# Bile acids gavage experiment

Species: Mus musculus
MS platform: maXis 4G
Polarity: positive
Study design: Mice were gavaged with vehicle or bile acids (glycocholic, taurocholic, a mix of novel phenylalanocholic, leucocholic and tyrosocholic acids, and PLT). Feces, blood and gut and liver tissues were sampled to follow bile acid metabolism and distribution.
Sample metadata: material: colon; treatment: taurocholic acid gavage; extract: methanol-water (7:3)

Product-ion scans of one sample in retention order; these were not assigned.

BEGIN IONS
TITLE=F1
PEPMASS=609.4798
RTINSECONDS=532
104.1106 4
184.0753 12
327.2256 100
328.2296 19
END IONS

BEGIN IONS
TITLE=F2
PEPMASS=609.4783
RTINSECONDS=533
184.0740 15
327.2257 100
328.2283 20
END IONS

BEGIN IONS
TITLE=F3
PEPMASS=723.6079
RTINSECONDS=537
103.0789 3
184.0742 12
363.2880 11
365.3019 100
366.3049 19
381.2951 18
382.2994 4
542.4914 4
END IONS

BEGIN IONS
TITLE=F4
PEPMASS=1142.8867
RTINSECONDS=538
722.4760 3
725.5077 6
726.5143 5
780.5516 27
781.5493 16
782.5634 33
783.5732 17
784.5798 100
785.5853 45
786.5851 8
787.5922 4
END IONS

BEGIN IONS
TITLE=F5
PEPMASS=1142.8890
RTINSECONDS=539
146.9834 4
184.0734 4
725.5088 6
780.5507 25
781.5518 16
782.5646 40
783.5658 17
784.5790 100
785.4951 4
785.5826 51
786.5836 9
END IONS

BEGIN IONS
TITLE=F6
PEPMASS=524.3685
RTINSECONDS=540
86.1023 8
104.1125 28
125.0059 8
155.0138 8
173.0236 6
184.0745 100
185.0787 11
193.0853 3
341.3055 26
342.3018 4
350.3775 4
524.3683 5
END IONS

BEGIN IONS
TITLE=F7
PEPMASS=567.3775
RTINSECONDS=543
91.0608 5
124.1224 6
137.0637 5
140.0740 10
184.0686 6
193.1241 7
215.1248 4
246.9557 4
279.1548 7
301.1104 4
311.2926 26
312.3190 4
321.1655 6
368.3533 34
369.3601 4
383.3430 5
394.3663 5
437.3154 12
465.2243 6
497.2668 5
509.2792 5
567.3749 100
END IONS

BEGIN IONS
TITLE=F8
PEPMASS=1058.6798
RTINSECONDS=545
163.0662 4
247.2330 3
282.2804 11
314.2795 4
409.1756 4
497.2122 3
536.5010 4
537.5232 5
554.5146 18
555.5133 12
572.4456 5
572.5226 100
572.6031 3
573.5314 40
574.5399 8
606.4525 5
784.6169 4
END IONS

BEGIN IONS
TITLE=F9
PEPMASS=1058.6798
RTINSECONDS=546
89.0647 4
255.0852 3
295.1517 3
319.2993 4
536.5112 3
537.5164 4
554.5105 26
555.5166 9
572.3672 5
572.5229 100
573.5300 30
574.5345 10
575.5334 3
734.5884 4
END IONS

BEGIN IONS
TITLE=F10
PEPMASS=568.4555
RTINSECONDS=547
111.0461 5
121.0754 6
123.1225 16
133.1103 6
149.0779 8
155.0637 5
164.0756 6
176.9920 7
187.1498 5
195.1042 5
282.2695 10
284.2934 6
300.3026 6
311.2930 42
312.2940 6
315.2034 6
368.3535 100
369.3554 12
370.3480 12
465.2267 6
509.2687 6
510.2773 14
END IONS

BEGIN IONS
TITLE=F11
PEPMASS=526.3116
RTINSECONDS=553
83.0935 4
86.1040 7
95.0954 4
98.9897 14
104.1116 23
106.0519 4
125.0031 14
155.0101 9
173.0264 5
184.0742 100
185.0812 8
186.0724 5
241.1200 4
267.2697 7
295.1517 6
308.2925 4
335.1812 4
341.3037 34
343.3102 5
354.2943 14
507.3738 4
523.2759 5
END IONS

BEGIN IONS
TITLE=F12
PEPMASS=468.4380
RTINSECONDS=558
84.0848 6
97.0968 4
98.9916 8
102.0953 34
113.0037 5
123.1219 12
127.0178 4
169.0266 5
184.1661 5
222.1253 4
239.1172 5
311.2446 5
311.2953 93
312.2977 22
328.3181 16
329.3245 6
341.3120 5
368.3511 100
369.3582 25
394.3676 5
395.3741 6
468.4397 18
END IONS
